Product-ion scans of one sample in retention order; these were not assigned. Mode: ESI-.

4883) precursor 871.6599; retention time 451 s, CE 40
> 61.987 999
> 78.958 365
> 811.660 128
> 797.651 79
> 168.043 53
> 363.327 41
> 133.143 32
> 762.352 31
> 120.029 31

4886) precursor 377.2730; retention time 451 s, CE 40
> 301.799 999
> 70.882 207
> 68.918 189
> 56.049 183
> 332.729 180
> 184.045 172

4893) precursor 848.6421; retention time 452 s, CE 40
> 812.665 999
> 303.234 796
> 365.342 573
> 78.958 499
> 788.652 487
> 59.013 465
> 301.787 435
> 652.143 345
> 549.243 344
> 119.035 330
> 541.271 326
> 62.031 274
> 124.051 273

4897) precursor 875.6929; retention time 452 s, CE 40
> 61.987 999
> 78.958 518
> 815.666 230
> 168.042 134
> 301.798 41

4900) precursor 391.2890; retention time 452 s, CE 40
> 59.013 999
> 301.789 64

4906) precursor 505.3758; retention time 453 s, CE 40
> 59.013 999
> 445.353 81
> 301.798 40

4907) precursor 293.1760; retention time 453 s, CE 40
> 221.154 999
> 236.105 783
> 220.146 516
> 193.159 406
> 293.177 397
> 192.115 215
> 136.089 175
> 249.185 148
> 177.092 94
> 205.122 64
> 96.959 63
> 71.013 59
> 218.095 33
> 221.180 32

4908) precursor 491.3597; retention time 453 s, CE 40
> 301.791 999
> 116.023 739
> 90.027 728
> 227.186 654

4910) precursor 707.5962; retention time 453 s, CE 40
> 61.987 999

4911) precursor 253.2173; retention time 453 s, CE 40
> 253.217 999
> 168.004 12

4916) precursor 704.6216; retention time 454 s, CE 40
> 644.601 999
> 59.013 824
> 301.778 351
> 390.375 289
> 401.076 98
> 50.980 84
> 682.708 81
> 280.012 74
> 51.929 73
> 63.014 71

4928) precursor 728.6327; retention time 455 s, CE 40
> 83.024 999
> 301.781 43
> 112.211 38
> 79.856 36
> 167.997 36
> 79.176 35
> 75.519 33
> 67.607 32
> 76.229 31

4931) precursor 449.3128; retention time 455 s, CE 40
> 301.783 999
> 216.366 274
> 295.325 274
> 51.701 246
> 52.678 224

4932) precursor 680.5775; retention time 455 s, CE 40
> 301.792 999
> 59.013 963
> 548.712 264
> 276.717 219
> 268.176 215

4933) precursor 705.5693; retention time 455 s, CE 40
> 59.013 999
> 645.607 472
> 112.984 161
> 68.995 126
> 391.376 79
> 301.793 74
> 644.596 66
> 390.376 61
> 69.967 42
> 260.883 39
> 215.248 35

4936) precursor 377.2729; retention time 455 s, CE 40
> 301.807 999
> 301.767 737
> 107.451 428
> 293.578 407
> 164.161 374
> 113.164 367
> 88.830 330
> 50.600 320

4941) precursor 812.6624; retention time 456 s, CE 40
> 59.013 999
> 812.656 570
> 632.602 546
> 71.013 488
> 89.023 478
> 301.806 478
> 119.034 312
> 101.024 288
> 395.390 287
> 301.763 200
> 650.607 179
> 113.023 174
> 323.334 139
> 598.495 132
> 474.360 122
> 78.959 107
> 103.859 107
> 74.938 102

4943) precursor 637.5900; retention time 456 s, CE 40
> 312.672 999
> 59.012 975
> 582.435 941
> 99.060 903

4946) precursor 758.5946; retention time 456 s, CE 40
> 68.994 999
> 112.985 718
> 301.795 290
> 61.987 86
> 339.317 73
> 338.316 66
> 140.012 63
> 124.947 60
> 298.182 59

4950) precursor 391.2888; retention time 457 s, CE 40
> 59.013 999
> 301.794 56

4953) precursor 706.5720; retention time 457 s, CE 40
> 59.013 999
> 646.608 253
> 301.786 84
> 68.994 83
> 112.984 66
> 537.386 59
> 543.995 58
> 103.979 55
> 313.736 54
> 219.850 52
> 55.069 50
> 282.046 49

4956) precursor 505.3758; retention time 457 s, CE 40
> 59.013 999
> 445.357 80
> 301.777 58
> 274.256 32
> 399.813 30

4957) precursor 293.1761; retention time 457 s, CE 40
> 221.154 999
> 236.105 698
> 220.146 465
> 193.159 427
> 293.176 341
> 136.088 195
> 192.115 163
> 249.185 153
> 96.959 93
> 71.013 68
> 205.124 63
> 177.091 51
> 221.179 36

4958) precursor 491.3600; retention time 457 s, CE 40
> 301.787 999
> 270.754 668
> 209.930 662
> 279.270 606

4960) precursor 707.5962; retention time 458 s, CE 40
> 61.987 999

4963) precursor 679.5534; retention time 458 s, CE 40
> 59.013 999
> 619.586 87
> 301.804 64
> 57.064 50

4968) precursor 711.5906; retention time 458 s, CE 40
> 61.987 999
> 72.855 34
> 244.588 34
> 110.620 33
> 132.588 33
> 91.495 31

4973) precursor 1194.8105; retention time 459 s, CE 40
> 1134.790 999
> 810.676 147
> 179.055 143
> 161.045 131
> 101.023 107
> 113.023 105
> 221.067 94
> 301.786 86
> 89.023 81
> 163.130 60

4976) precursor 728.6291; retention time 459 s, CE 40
> 61.987 999
> 83.024 562
> 301.805 119
> 301.762 56
> 204.201 42
> 529.268 37
> 68.995 36
> 253.020 35
> 172.037 34
> 86.927 33
> 494.006 33
> 387.087 32

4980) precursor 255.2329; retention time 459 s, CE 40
> 255.233 999
> 178.216 9

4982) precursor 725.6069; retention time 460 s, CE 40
> 61.987 999
> 301.804 49

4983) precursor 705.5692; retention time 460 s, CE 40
> 59.013 999
> 645.606 167
> 662.612 45
> 390.840 36
> 112.985 36
> 356.920 36
> 333.116 34

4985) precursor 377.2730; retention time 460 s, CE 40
> 301.801 999
> 155.127 356
> 63.297 328
> 77.482 323

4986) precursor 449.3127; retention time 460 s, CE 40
> 301.778 999
> 254.238 273
> 88.067 254
> 68.043 224
> 370.215 212

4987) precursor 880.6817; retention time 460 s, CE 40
> 303.232 999
> 806.649 341
> 301.775 201
> 83.024 107
> 430.951 104
> 581.721 83
> 153.095 74
> 93.059 70

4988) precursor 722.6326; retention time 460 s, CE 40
> 662.612 999
> 215.870 122
> 83.024 118
> 56.016 112

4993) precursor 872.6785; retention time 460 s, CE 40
> 78.958 999
> 812.659 860
> 337.311 650
> 363.325 424
> 61.987 405
> 335.294 361
> 301.795 276
> 152.995 263
> 776.555 194
> 458.225 185
> 422.388 184
> 375.353 171
> 237.992 143
> 107.004 137

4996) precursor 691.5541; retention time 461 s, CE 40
> 301.794 999
> 86.066 284
> 96.155 238
> 350.073 232
> 131.624 228
> 72.272 201

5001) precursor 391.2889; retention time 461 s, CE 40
> 59.013 999

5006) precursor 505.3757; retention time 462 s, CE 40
> 59.013 999
> 445.356 68
> 331.269 37
> 301.806 32

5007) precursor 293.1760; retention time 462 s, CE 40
> 221.154 999
> 236.105 762
> 220.146 544
> 193.159 442
> 293.177 389
> 192.115 218
> 136.088 167
> 249.186 137
> 205.123 75
> 177.092 70
> 71.013 69
> 96.959 63

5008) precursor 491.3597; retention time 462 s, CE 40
> 301.805 999
> 111.280 746
> 52.046 742
> 82.737 731
> 157.392 714
> 53.986 690
> 97.394 669
> 56.449 663
> 301.420 659
> 96.680 655
> 152.333 652
> 122.274 614

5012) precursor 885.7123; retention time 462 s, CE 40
> 78.958 999
> 825.685 408
> 61.987 228
> 168.042 196
> 301.798 81
> 811.665 47

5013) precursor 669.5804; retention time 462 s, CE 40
> 61.987 999
> 301.782 54
> 97.352 36
> 80.047 34
> 147.323 33
> 108.345 32
> 119.269 31

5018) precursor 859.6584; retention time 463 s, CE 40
> 61.987 999
> 78.958 346
> 799.672 200
> 168.042 109

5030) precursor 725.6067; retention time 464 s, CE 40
> 61.987 999
> 88.003 32

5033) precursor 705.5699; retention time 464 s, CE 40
> 59.013 999
> 645.533 47
> 662.611 45

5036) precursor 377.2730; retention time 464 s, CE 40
> 301.796 999
> 259.975 476
> 163.930 416
> 53.908 412

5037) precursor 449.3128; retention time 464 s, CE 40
> 301.812 999
> 301.773 822
> 388.724 459
> 316.731 394
> 299.676 371

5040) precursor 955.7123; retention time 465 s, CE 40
> 141.016 999
> 78.958 297
> 301.778 251
> 799.671 225
> 168.042 80
> 107.909 46
> 97.954 44

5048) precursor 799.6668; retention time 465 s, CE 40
> 78.958 999
> 799.672 374
> 168.043 209

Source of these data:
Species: Homo sapiens; Rickettsia parkeri
Instrument: Thermo Q Exactive HF hybrid Orbitrap
Sample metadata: material: A549 cells; treatment: Rickettsia parkeri infection; strain: A549; time: 4 days
Project: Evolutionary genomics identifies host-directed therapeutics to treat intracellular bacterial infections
